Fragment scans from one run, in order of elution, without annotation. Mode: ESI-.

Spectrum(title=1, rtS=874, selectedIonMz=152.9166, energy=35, peakList={152.917: 100})

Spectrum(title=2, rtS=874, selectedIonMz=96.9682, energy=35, peakList={79.956: 100})

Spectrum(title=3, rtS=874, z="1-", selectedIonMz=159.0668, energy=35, peakList={65.013: 54, 77.013: 7, 78.918: 100, 89.013: 7, 91.029: 8, 93.053: 19, 106.040: 88, 115.075: 10, 117.044: 4, 118.040: 37, 118.941: 48, 119.048: 17, 132.056: 66, 133.051: 5, 136.951: 13, 144.043: 10, 151.038: 4, 151.813: 4, 159.067: 81})

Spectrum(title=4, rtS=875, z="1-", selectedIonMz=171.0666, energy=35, peakList={65.013: 41, 66.907: 4, 81.045: 8, 89.013: 27, 90.932: 6, 105.045: 23, 106.040: 11, 118.039: 4, 127.075: 8, 128.034: 3, 129.045: 9, 130.040: 19, 144.019: 4, 144.056: 43, 152.917: 19, 171.067: 100})

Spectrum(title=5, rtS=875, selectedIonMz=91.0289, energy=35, peakList={50.002: 18, 59.966: 6, 64.018: 4, 74.990: 40, 75.961: 3, 91.029: 100})

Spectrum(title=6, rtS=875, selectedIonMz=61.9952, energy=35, peakList={61.987: 100, 61.995: 36})

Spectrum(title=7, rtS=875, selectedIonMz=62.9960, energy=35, peakList={62.996: 100})

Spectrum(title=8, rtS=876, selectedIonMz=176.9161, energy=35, peakList={96.959: 100, 176.916: 4})

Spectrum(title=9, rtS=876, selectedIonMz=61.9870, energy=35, peakList={61.987: 100, 61.995: 38})

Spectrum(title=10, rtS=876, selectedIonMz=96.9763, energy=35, peakList={79.956: 100})

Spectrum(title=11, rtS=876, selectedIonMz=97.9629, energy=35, peakList={80.956: 22, 80.960: 4, 81.952: 9, 97.963: 100})

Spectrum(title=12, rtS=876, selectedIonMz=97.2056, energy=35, peakList={79.956: 100})

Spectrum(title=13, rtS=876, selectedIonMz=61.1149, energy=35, peakList={60.992: 100})

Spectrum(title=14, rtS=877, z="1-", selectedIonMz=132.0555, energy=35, peakList={64.018: 6, 65.013: 15, 67.029: 56, 77.013: 5, 81.045: 14, 90.017: 3, 91.029: 100, 93.000: 7, 102.941: 3, 105.045: 28, 115.002: 4, 130.145: 2, 132.056: 83})

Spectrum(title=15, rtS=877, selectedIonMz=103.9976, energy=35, peakList={53.790: 6, 56.119: 7, 57.879: 7, 59.494: 9, 60.008: 100, 60.220: 6, 67.154: 7, 67.333: 7, 70.122: 7, 73.041: 9, 76.388: 8, 80.790: 7, 86.753: 7, 88.759: 7, 101.810: 8})

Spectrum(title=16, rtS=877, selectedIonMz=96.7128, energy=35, peakList={79.956: 100})

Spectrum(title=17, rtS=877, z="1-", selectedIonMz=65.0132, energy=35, peakList={64.005: 3, 64.969: 1, 65.013: 100})

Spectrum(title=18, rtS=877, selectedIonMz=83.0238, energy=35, peakList={64.913: 1, 65.013: 1, 83.024: 100})

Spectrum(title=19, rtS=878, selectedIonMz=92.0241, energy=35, peakList={50.002: 6, 65.013: 100, 70.903: 2, 75.989: 2, 92.024: 60})

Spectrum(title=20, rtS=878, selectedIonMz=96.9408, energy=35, peakList={79.956: 100})

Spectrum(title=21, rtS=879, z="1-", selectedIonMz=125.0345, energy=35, peakList={56.997: 24, 62.922: 19, 65.997: 20, 67.029: 19, 77.880: 20, 96.959: 100, 125.034: 54})

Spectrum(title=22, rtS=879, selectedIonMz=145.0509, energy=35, peakList={61.955: 4, 77.013: 10, 91.029: 4, 95.906: 4, 100.925: 4, 118.040: 100, 145.051: 38})

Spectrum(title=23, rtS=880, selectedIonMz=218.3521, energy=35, peakList={96.959: 100, 97.958: 11, 98.955: 76, 98.963: 12, 136.939: 7, 137.940: 13, 138.066: 2, 138.937: 20})

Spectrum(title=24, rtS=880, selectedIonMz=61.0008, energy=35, peakList={60.992: 100})

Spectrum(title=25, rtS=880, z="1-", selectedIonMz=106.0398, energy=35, peakList={64.018: 11, 65.013: 16, 79.029: 1, 106.040: 100})

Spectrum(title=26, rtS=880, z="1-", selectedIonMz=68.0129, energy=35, peakList={50.002: 43, 65.997: 3, 68.013: 100})

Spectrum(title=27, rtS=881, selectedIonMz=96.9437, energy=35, peakList={79.956: 100})

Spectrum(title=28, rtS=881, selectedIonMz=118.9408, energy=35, peakList={95.951: 30, 118.941: 100})

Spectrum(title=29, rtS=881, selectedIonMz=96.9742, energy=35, peakList={79.956: 100})

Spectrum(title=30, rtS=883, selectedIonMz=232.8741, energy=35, peakList={96.959: 51, 152.917: 100, 170.927: 9, 232.874: 47})

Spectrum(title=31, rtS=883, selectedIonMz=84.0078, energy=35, peakList={57.033: 100, 62.943: 46, 84.008: 58})

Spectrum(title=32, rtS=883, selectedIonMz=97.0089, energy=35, peakList={79.956: 100})

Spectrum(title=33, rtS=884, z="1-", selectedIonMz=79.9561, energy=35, peakList={79.956: 100})

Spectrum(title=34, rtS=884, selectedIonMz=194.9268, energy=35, peakList={96.959: 100})

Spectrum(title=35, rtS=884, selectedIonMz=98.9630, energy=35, peakList={81.952: 22, 98.963: 100})

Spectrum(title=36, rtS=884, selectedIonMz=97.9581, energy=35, peakList={80.956: 4, 81.952: 1, 97.958: 100})

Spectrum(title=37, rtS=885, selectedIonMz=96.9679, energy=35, peakList={79.956: 100})

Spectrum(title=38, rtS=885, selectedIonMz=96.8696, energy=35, peakList={79.956: 100})

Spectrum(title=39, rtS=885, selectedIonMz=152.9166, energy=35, peakList={152.917: 100})

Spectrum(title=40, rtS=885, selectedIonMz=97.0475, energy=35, peakList={79.956: 100})

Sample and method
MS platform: Q Exactive
Setting: Puget Sound seawater, 8 m depth, summer
Time: 24 hours
Latitude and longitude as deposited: 48.15 N, 123.01 W
Method: HILIC negative mode DDA
Dose: 90 nM
Treatment: 13C7,15N-labelled homarine
Material: marine particulate matter on filter
Study: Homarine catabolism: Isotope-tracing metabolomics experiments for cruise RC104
